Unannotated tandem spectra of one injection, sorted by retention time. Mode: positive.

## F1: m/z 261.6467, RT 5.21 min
93.0718 69
105.0952 86
107.0849 69
108.9993 69
117.0189 77
129.0695 73
138.0642 66
142.0779 93
145.1068 100
169.0716 76
182.9418 69
188.0923 87
202.0586 87
204.1204 73
212.0935 82
214.0341 68
244.1260 70

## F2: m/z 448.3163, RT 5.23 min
96.0888 27
111.0821 26
112.0816 31
113.0974 28
114.0518 27
124.1186 53
135.1241 25
142.0875 25
145.0996 26
149.1456 26
158.0802 82
163.1134 34
169.0924 29
187.0403 24
187.1510 27
201.1572 37
211.1493 41
215.1822 57
223.1499 36
227.1415 86
227.1787 58
228.1536 33
237.1614 24
241.1676 45
243.1666 24
255.1732 26
256.1820 24
314.0412 26
319.2419 64
319.2710 29
320.2545 26
337.2513 100
338.2797 27
412.2840 36
412.3147 27
413.2757 37

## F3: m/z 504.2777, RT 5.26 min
96.0771 45
107.0899 66
136.9301 54
141.1496 64
155.0882 68
161.0711 89
170.0695 66
177.0861 62
193.1346 59
199.9284 91
249.1117 57
280.1876 82
282.1165 55
289.9424 95
295.1302 57
295.9240 71
302.0912 59
306.9570 66
319.3718 62
325.1347 100
328.8524 54
350.8681 75
364.8698 71
378.2817 61
389.1942 46
389.3316 75
391.3331 66
402.2592 57
403.3937 79
405.1985 86
414.0847 64
444.8113 64
449.2128 50
486.2441 59
486.3984 57
487.7776 46

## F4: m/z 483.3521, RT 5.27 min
158.0792 31
159.1203 36
161.1367 25
187.1464 31
201.1601 31
209.1301 42
227.1396 31
228.1456 25
235.0818 30
237.1767 29
254.8903 41
255.1891 31
269.1546 36
283.2074 47
289.1533 31
305.1187 28
319.2437 52
325.0378 41
337.2574 36
337.9008 36
341.2346 28
355.2622 19
357.3661 41
365.1017 37
372.8510 31
377.1870 28
409.9720 25
412.2909 100
424.9032 28
430.2988 21
431.2902 34
448.6646 39
461.0462 25
477.7852 35
481.2632 34
481.3112 51

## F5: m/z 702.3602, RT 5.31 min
136.1207 33
207.1115 21
219.2159 36
245.2352 41
246.2257 38
260.2344 28
261.0339 34
261.0564 38
261.2397 27
262.2525 100
263.2574 38
264.2578 28
269.2001 32
270.1278 31
271.2056 35
280.2597 62
281.2696 70
312.7514 19
337.0998 15
444.1270 27
450.7661 34
466.9707 23
489.8189 21
505.2409 26
520.4432 43
542.9525 27
552.7445 30
566.8334 21
583.2703 26
641.7365 23
660.9414 31
674.2654 22
689.5190 26
698.3691 26
699.3356 27
699.4109 24

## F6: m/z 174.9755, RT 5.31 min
90.9863 28
94.9004 39
95.0323 15
110.9780 34
115.0914 30
116.9285 27
116.9758 28
122.9726 35
134.9367 22
136.0998 41
138.9495 39
156.9562 71
159.9942 25
172.9992 29
174.9782 100

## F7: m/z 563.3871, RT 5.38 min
116.0542 72
147.0817 84
167.1001 56
170.9764 88
221.1740 74
249.1052 62
275.1332 76
279.2154 70
283.0129 54
284.0255 72
320.0868 70
324.9693 64
330.8438 82
332.2572 66
352.2223 78
370.8702 74
379.0676 74
384.1140 76
402.8019 86
415.0285 86
432.1003 100
434.9846 58
449.2672 56
451.3790 92
453.1567 72
481.9790 46
495.8633 54
503.2608 58
505.0530 60
512.9648 62
518.9550 48
532.0582 48
545.9292 72
547.3857 52
556.3017 42
557.4853 42

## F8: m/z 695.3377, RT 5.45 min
135.0479 82
186.0944 100
207.1490 92
296.2256 53
361.1349 65
365.1895 65
369.2820 37
435.8492 59
446.7909 67
486.2144 57
535.7566 63
536.9550 27
558.3137 78
561.2190 71
563.0593 65
574.8087 31
583.2232 67
589.0681 39
590.2425 31
595.7871 75
608.8630 39
615.7233 73
617.1020 53
631.2233 67
631.2933 71
663.0728 14
677.4952 65
682.8312 37
692.2772 51
692.4081 39
692.4552 67
693.7914 39

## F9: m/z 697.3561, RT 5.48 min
135.0524 60
147.9956 74
156.9750 39
177.1178 65
222.8704 27
262.2530 100
300.1845 60
327.2338 35
336.0447 35
383.2214 23
391.2620 60
437.2042 23
438.1952 48
465.2307 34
484.3460 65
485.0340 45
494.9864 26
512.3568 32
530.7234 44
534.2690 47
566.3267 31
576.2213 35
577.9186 37
586.7703 55
603.7508 56
610.0612 45
626.7700 73
630.6975 44
631.3275 56
650.0117 31
657.0688 65
657.9670 24
658.7535 21
693.4078 26
695.3195 42
695.4166 34

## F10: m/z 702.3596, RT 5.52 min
119.0863 28
123.1161 34
243.0331 44
245.2305 64
246.2426 31
261.0341 31
262.2551 100
263.2581 35
263.2834 28
264.2648 35
264.9330 26
265.2732 33
267.0884 24
280.2679 24
287.1970 24
300.2950 21
313.1283 30
353.2543 29
383.2956 22
417.7051 21
425.0427 45
431.0050 27
432.1213 27
437.4583 27
438.1037 22
478.8211 20
486.8769 30
562.7519 24
570.8450 26
594.9513 26
595.7817 25
599.2895 19
686.3404 29
689.5012 26
700.3486 20
700.4961 31

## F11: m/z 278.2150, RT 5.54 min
67.9325 26
105.0056 13
127.0404 30
144.0850 40
164.9182 36
175.0764 5
182.9825 32
183.9152 19
193.9543 42
198.9336 50
200.9260 20
200.9627 34
203.0276 36
215.0927 24
216.9447 100
226.0792 30
226.9509 34
234.9508 71
250.9498 10
253.9667 34
262.2513 27

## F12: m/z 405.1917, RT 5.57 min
108.0207 13
120.0853 14
121.0974 12
169.1855 19
176.0176 14
193.0903 16
204.0553 13
209.0552 19
217.0467 16
225.1403 14
231.1465 15
234.0545 20
245.2286 13
253.0570 13
253.1140 14
262.2503 48
263.2487 14
263.8715 14
269.9748 15
282.2703 13
286.1982 18
292.2004 14
292.9357 14
297.1406 12
306.1457 12
316.8691 14
329.9180 19
332.0269 20
350.0378 100
351.0486 22
353.7557 17
357.1478 14
368.0496 32
372.0021 17
384.8675 16
403.3416 12

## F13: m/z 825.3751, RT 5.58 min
135.0501 20
166.0445 22
182.8073 26
229.1206 31
245.2286 25
262.2529 91
264.2661 24
298.2704 24
320.2686 27
322.9910 21
324.9928 18
340.9993 20
366.0348 44
368.0472 28
383.6502 22
384.0481 100
385.0489 31
412.7977 24
485.0586 19
528.0863 43
530.0818 19
546.1034 50
548.1174 20
554.7447 22
602.2515 31
621.1920 19
644.1795 27
645.2672 24
650.7429 19
655.4120 26
664.3067 42
688.3232 26
708.5099 27
751.1488 20
764.3090 20
765.3116 24

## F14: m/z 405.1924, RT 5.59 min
94.0621 18
111.1122 16
126.0305 21
128.1418 15
137.0977 18
145.0492 17
230.1791 27
239.1669 18
260.1375 20
262.2516 59
263.1218 21
264.2672 19
276.0352 16
280.2640 31
283.1000 16
286.2016 17
289.1530 17
306.1379 24
308.1679 18
315.8918 18
316.1487 24
328.9424 16
332.0282 43
339.8423 16
340.8153 20
343.1120 16
350.0375 100
357.1635 16
365.0976 18
368.0635 18
368.0966 18
373.2505 16
374.0468 18
377.1364 19
387.1508 16
403.2008 16

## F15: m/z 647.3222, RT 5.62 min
126.0283 9
145.1020 10
150.1365 10
201.0867 9
232.1614 10
238.0941 14
245.2276 10
249.9512 11
253.1647 10
262.2525 30
263.2478 12
270.0765 32
299.1339 12
303.0086 13
305.2299 14
309.2278 12
314.0306 11
327.2231 9
332.0252 9
350.0379 81
351.0508 13
368.0494 100
368.1153 9
368.2115 10
370.2422 10
392.9371 11
405.9801 12
417.7662 13
420.9820 12
432.8084 14
437.1974 14
451.1722 10
457.8210 12
484.4470 13
586.5150 13
594.2913 11

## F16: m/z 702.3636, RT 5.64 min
64.9011 5
94.0643 8
124.0343 5
145.0493 5
150.1389 5
163.0600 5
168.0381 5
175.1526 5
233.2225 5
236.1449 6
245.2252 9
246.2295 6
251.2457 6
261.0401 18
262.2123 6
262.2539 100
263.2549 18
264.2611 11
267.8631 5
280.2621 45
281.2592 12
284.2902 5
298.2738 5
359.1780 6
381.1671 5
392.8542 5
421.1494 5
465.1063 5
483.1861 7
499.0553 5
500.9334 8
523.2989 7
543.2775 7
566.1280 5
598.3787 6
684.3448 6

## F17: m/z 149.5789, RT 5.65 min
96.0263 80
99.9487 37
105.0340 100
106.0666 46
106.9931 32
107.0734 43
110.0136 43
114.0369 44
116.9738 28
123.0477 52
124.0055 43
128.0202 33
128.0360 38
133.0068 45
133.0729 28
138.0268 66
138.9848 40
139.0365 13

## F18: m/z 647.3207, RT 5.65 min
107.9711 28
150.1023 30
166.9151 31
174.0822 35
205.0003 27
236.0745 30
259.1531 33
262.2549 80
263.2608 40
273.1331 42
280.2650 35
284.9181 41
297.0823 38
299.1958 37
320.1654 39
332.0217 28
349.1700 28
350.0398 85
357.1591 42
366.9637 30
367.1429 28
368.0498 100
368.9871 31
371.0162 36
437.1975 34
438.2120 29
472.0252 31
473.7911 40
486.5168 36
501.7310 32
543.2032 33
549.2503 36
556.2974 40
565.9291 28
582.1993 28
647.3152 29

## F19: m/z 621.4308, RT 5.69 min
153.0969 53
169.1028 66
173.0806 66
220.9375 71
236.1389 86
247.9007 60
257.1897 57
263.1769 55
280.1078 69
281.1346 66
313.2024 55
323.1568 66
333.1398 67
342.9575 64
344.1195 83
349.2669 62
350.7824 79
352.0286 86
364.9573 55
368.0971 53
383.1789 50
390.3063 53
394.2719 52
418.2913 57
423.2639 55
450.8976 88
453.0725 53
454.1916 81
456.0896 53
482.9195 55
492.8282 76
501.2528 76
515.8047 53
519.1324 100
591.3065 62
597.4300 59

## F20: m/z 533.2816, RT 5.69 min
92.9121 52
107.9691 55
134.9854 50
140.9558 63
147.0336 100
173.0125 67
218.9481 58
238.1003 69
250.1810 52
251.0538 53
255.1033 52
258.2825 52
263.1221 45
278.2223 55
303.1507 63
313.2095 66
326.8813 47
333.0889 50
335.9282 66
353.0076 61
367.2079 50
372.2211 50
378.8743 80
406.8750 81
430.2246 45
431.1829 61
434.7942 72
440.7908 61
456.2384 63
469.9738 59
480.9490 47
481.9928 50
489.2955 53
491.2918 56
493.7786 64
494.8451 52

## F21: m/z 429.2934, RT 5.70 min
119.0893 84
121.0973 80
133.1051 76
152.1036 62
153.9897 84
156.0315 100
164.9283 67
176.0124 73
181.0196 56
197.0515 62
197.1158 75
202.0673 64
204.0440 45
210.9850 55
214.9233 60
215.0692 76
237.1860 71
243.8841 73
265.2733 67
269.8147 55
283.9482 51
289.8917 85
308.8360 56
312.1537 55
327.2448 73
346.8631 84
347.1871 53
356.1858 65
362.9904 64
365.8095 69
368.0933 56
369.2053 47
379.1920 47
386.2198 60
387.2336 55
413.2226 47

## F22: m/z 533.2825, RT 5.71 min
98.9822 62
104.1040 96
113.0043 86
137.0653 54
153.0034 95
157.0475 100
198.1315 50
236.1389 48
244.1391 59
269.1352 52
287.1331 71
289.1399 71
295.1099 50
300.3332 57
302.9741 79
319.0448 87
336.8993 66
338.2597 59
361.1613 57
361.8955 89
368.9224 64
379.0875 62
386.2233 62
418.2711 71
428.4102 68
428.8593 98
432.8170 71
433.9357 68
436.3603 98
454.4124 55
454.8112 100
461.8246 50
463.4779 45
468.8700 77
487.3077 45
531.2147 61

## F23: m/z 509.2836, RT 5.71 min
93.0695 30
104.1040 37
119.0864 71
123.1207 39
133.1028 38
185.1561 37
192.8333 33
197.1298 45
213.1675 30
228.8919 27
229.1971 28
239.1734 34
251.1295 28
252.0893 40
253.1427 33
267.1049 31
272.0687 41
273.1827 30
278.2190 31
286.8938 34
316.1576 31
316.9933 30
317.1705 45
321.1136 28
334.2451 43
339.1461 36
348.8543 33
353.1049 34
371.0241 33
385.1294 38
388.3218 35
408.3056 30
458.3836 35
472.3752 33
507.2625 100
507.3189 36

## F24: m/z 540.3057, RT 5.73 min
62.9376 13
94.0802 14
108.0808 12
119.0849 23
133.0638 12
133.1028 12
144.1017 13
159.1195 12
161.1292 11
165.1303 12
175.1501 12
236.1507 21
239.1509 15
257.9116 12
258.0203 20
262.2533 100
263.2550 22
264.2871 15
269.1384 16
277.1312 13
307.2327 18
331.1231 17
338.1754 12
395.9810 16
399.1558 12
408.8245 15
414.1861 16
459.0784 11
462.3165 13
474.2768 13
478.2989 11
496.8616 12
499.3847 11
524.3578 27
524.4235 13
525.3608 53

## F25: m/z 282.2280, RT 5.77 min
100.9043 35
106.0791 55
113.9882 34
125.9883 33
132.9836 33
156.0366 24
159.9442 28
168.0719 33
170.1035 48
171.1225 46
182.1086 36
183.0741 28
184.1123 52
191.8866 31
196.1057 29
197.1190 100
197.8572 11
198.1316 41
210.1284 61
211.1355 43
219.0940 40
224.9316 18
226.9303 58
228.9252 36
231.9282 19
234.0548 23
247.2089 12
270.0373 10
270.0896 8
271.9572 12

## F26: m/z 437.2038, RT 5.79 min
105.0688 74
124.1098 81
147.1182 83
149.0655 98
152.0694 74
156.0838 91
205.1230 87
217.1056 81
225.1047 68
236.1512 79
251.1864 66
265.1439 66
268.1762 72
276.0423 81
290.8923 72
292.1361 70
295.0074 100
298.2501 94
303.1293 85
310.2544 68
320.9996 74
334.8422 68
335.1154 72
340.1439 70
349.1964 68
350.8684 66
351.8309 92
353.2285 83
369.8865 83
370.1086 79
378.8629 89
388.8412 77
389.8505 68
412.8750 64
434.3419 87
435.1597 87

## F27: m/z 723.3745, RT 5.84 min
142.9333 43
225.1612 42
264.1884 40
312.2942 24
333.2020 34
335.2426 41
403.1978 41
437.1949 100
437.2252 34
448.3232 21
453.1562 35
469.1327 25
481.3505 31
482.9150 28
520.8569 27
524.2419 31
557.1052 29
562.0581 29
567.2605 22
568.9920 28
599.0411 48
624.6992 22
629.2791 23
632.1882 27
642.6651 58
643.3262 25
646.8951 23
661.2848 23
675.3207 42
687.3055 24
695.3171 31
698.2960 44
719.3852 35
720.9020 28
721.2654 30
721.4023 23

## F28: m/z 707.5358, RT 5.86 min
163.0447 49
196.1360 51
217.1141 49
242.1465 65
255.2144 64
261.1659 49
267.1729 49
277.1409 49
286.3004 56
351.1177 75
358.2507 54
370.6520 58
385.2228 60
386.0005 60
406.8306 64
419.1707 50
436.2310 47
437.0877 74
437.1886 100
439.1999 50
447.2364 49
453.1696 51
481.3482 46
494.0835 64
499.3479 69
499.3798 61
500.3482 51
505.3753 49
517.3542 50
519.3724 49
562.0626 65
649.3472 47
651.9669 74
689.5284 74
690.5079 96
691.5193 58

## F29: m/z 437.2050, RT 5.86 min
137.0965 73
145.0756 93
159.0867 66
167.0436 62
175.0419 87
183.0926 80
191.0959 79
193.1207 79
197.0961 87
205.0800 70
206.0617 77
214.2584 64
215.1887 89
222.1565 66
226.0640 93
235.0359 75
235.1244 73
248.9860 80
258.1512 66
268.0617 68
273.1989 64
275.1135 71
282.9662 96
288.0205 80
296.8559 68
306.1415 79
312.0866 100
338.2447 73
350.1972 70
360.8736 71
362.1830 82
382.4232 68
395.1573 86
407.2843 89
419.2807 93
435.2380 93

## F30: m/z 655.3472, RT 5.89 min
97.0292 49
97.0347 41
98.0319 63
111.0829 46
117.0900 45
129.0558 40
135.1269 46
137.1351 43
146.1059 46
149.0556 40
149.0945 42
159.0792 42
165.0970 44
191.1399 41
228.1065 45
231.1465 47
257.0683 39
257.1832 39
301.1233 41
312.2520 44
329.2712 100
331.2252 64
343.2191 39
395.0981 49
414.6802 47
421.2066 43
424.1896 43
437.1775 68
452.9664 38
461.2341 40
477.8069 50
494.2782 39
511.0692 41
516.7994 45
599.3577 54
651.5097 41

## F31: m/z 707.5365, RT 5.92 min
80.0447 35
84.0794 26
147.1120 74
153.0846 29
159.1195 29
163.1490 28
219.0011 23
229.1585 38
255.2146 40
270.9896 26
283.1539 31
307.2431 24
329.2389 26
336.1836 25
353.2479 55
371.2620 24
377.1369 35
413.1619 26
429.8903 25
437.1974 24
438.1891 26
442.2043 24
458.3579 26
469.3527 26
471.0315 30
481.3315 42
482.3432 26
487.3659 30
499.3596 33
517.3569 29
517.4243 23
535.3683 24
661.5270 33
671.4864 49
689.5156 100
690.5150 32

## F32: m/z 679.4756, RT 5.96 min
105.0728 43
111.0431 38
115.0445 50
121.1038 46
133.1051 51
135.0224 41
140.1229 41
145.0493 81
147.1133 42
150.1365 49
158.1042 51
163.0586 42
163.1475 45
233.2364 39
259.2055 90
261.2244 82
267.1731 41
289.1398 42
335.2576 66
337.2427 40
352.2564 79
355.1685 43
357.1510 53
358.1567 43
365.6573 46
374.2205 43
428.8468 47
437.1957 62
441.2966 41
488.1910 43
543.3102 42
572.9918 49
597.2694 53
676.3685 100
677.3679 63
677.4379 40

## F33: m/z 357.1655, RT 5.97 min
97.0314 33
105.0665 28
110.9738 46
112.0225 37
119.0828 27
125.0225 35
131.0805 31
143.0117 31
147.0284 56
152.0740 30
155.0706 30
156.0347 35
161.0684 28
165.0380 38
175.0181 27
195.1008 48
196.1128 56
209.0176 30
219.0479 60
225.0087 29
228.0535 51
228.0815 33
239.0991 32
255.1443 31
261.1400 31
276.1307 51
276.1608 27
277.1384 37
279.0392 28
283.0999 35
293.0551 100
297.1266 28
311.0641 62
317.1736 27
348.1515 28
349.2404 27

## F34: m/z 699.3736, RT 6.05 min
123.1182 56
135.0500 55
189.1637 54
214.2495 54
294.2313 58
308.1399 62
308.2308 58
324.2198 48
337.1028 52
346.1564 84
349.2701 70
350.2714 54
362.1713 58
373.0081 48
404.2411 68
431.2236 55
437.1866 100
443.0202 62
453.1736 62
462.1960 59
473.1368 49
485.1476 70
494.4814 51
507.1349 52
508.7183 48
511.2668 49
521.0290 78
526.2529 48
527.2578 59
527.3218 68
533.7719 48
546.8549 48
550.0524 64
605.0324 49
661.1971 78
697.3461 88

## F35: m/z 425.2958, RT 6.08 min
91.0546 15
108.0433 17
111.0177 25
112.8518 16
121.0664 17
131.0850 17
140.1477 16
164.1009 16
165.1146 15
171.0595 17
171.0778 20
215.0629 19
215.0913 100
215.1301 18
217.1057 21
224.0125 17
233.1203 25
235.1699 23
245.1503 16
267.0359 18
271.9893 22
314.1430 17
321.0558 17
331.2798 16
331.8870 16
346.2488 18
350.1297 17
357.1398 16
363.2666 17
368.2262 17
382.0180 21
388.3577 18
390.1875 18
405.1778 20
408.8478 18
423.2754 19

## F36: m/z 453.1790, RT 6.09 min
125.0603 66
137.9636 90
165.0508 68
168.0430 68
177.1335 88
184.0632 66
185.1124 66
213.0015 88
223.0455 76
227.1483 90
235.1333 76
239.1083 100
251.1164 84
265.1595 82
267.0751 74
286.2261 72
298.2838 90
309.1819 66
311.2574 76
312.2657 66
320.1757 86
324.9764 94
331.1805 84
339.2004 98
342.1098 70
347.8469 98
353.1379 68
355.4306 86
358.0394 92
362.1523 78
373.2003 66
382.2594 70
395.1293 66
414.8662 72
436.3054 76
437.3454 68

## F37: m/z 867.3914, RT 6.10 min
175.0339 8
177.1203 9
267.1662 9
326.7476 5
329.1625 8
343.0233 6
384.2075 4
412.2758 6
437.2019 6
438.1865 5
445.9532 5
453.1665 100
453.3048 7
454.1675 20
455.1760 17
456.1743 6
562.2320 8
584.2896 6
591.2233 5
622.3774 6
687.2054 6
691.2497 6
704.1135 6
716.6644 7
725.3326 4
726.0081 9
731.8329 8
737.7405 5
738.4380 7
749.3653 7
755.9667 7
766.4493 7
772.8433 5
785.0359 6
799.3652 4
801.0261 4

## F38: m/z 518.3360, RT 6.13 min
104.1064 27
105.1114 32
109.1031 27
121.1048 33
131.0828 26
150.1021 26
151.1036 33
161.1328 26
170.9893 32
179.1764 26
184.0740 100
189.1281 28
217.0699 30
222.9148 24
226.1835 30
233.1856 24
236.1599 30
241.0048 25
243.2128 42
245.2159 25
250.1680 28
251.1259 25
253.1454 31
263.2387 26
295.1401 31
336.2013 25
342.2313 26
349.2180 27
397.9949 25
430.1785 33
437.1997 31
452.8261 26
473.3662 28
486.1300 26
497.4865 30
515.2708 25

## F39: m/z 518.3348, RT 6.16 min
66.9402 24
97.0627 22
104.1084 24
111.1289 19
112.0792 28
121.1021 25
133.1002 21
147.1229 28
149.1331 23
150.1411 22
166.0647 26
181.1317 20
183.9497 20
184.0726 100
243.2126 24
245.2231 22
249.1804 24
250.1836 20
258.1348 25
258.2723 22
263.2402 38
264.1362 21
275.1161 20
275.7935 24
279.0721 21
307.1727 21
323.1596 21
334.1642 20
337.1944 21
353.2761 22
355.0327 25
384.8317 21
387.2914 22
431.2665 20
473.3182 20
473.7037 26

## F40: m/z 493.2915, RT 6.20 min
97.1078 24
99.0413 20
111.0177 18
118.0523 20
119.0383 26
131.0837 18
135.0915 21
143.0878 23
147.0285 21
156.0635 20
169.1024 20
182.1510 19
183.0951 18
184.0760 52
187.1624 21
213.1554 18
215.0337 18
233.0230 21
236.1494 100
238.2258 26
247.0173 27
255.0329 19
255.2364 18
263.1280 19
278.2084 20
294.2509 26
299.1781 23
312.1319 23
312.2585 20
329.2563 19
329.2852 22
344.3146 25
349.2774 19
371.1000 20
428.8419 23
474.3847 23

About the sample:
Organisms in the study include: Acropora, Porites
Instrument: maXis
Preparation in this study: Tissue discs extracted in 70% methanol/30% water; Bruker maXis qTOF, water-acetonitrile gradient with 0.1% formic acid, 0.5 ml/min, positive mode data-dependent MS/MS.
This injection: extract: 70% methanol; transect sample: C; setting: Flint island; method: maXis qTOF positive mode; material: coral or algae tissue disc
Title: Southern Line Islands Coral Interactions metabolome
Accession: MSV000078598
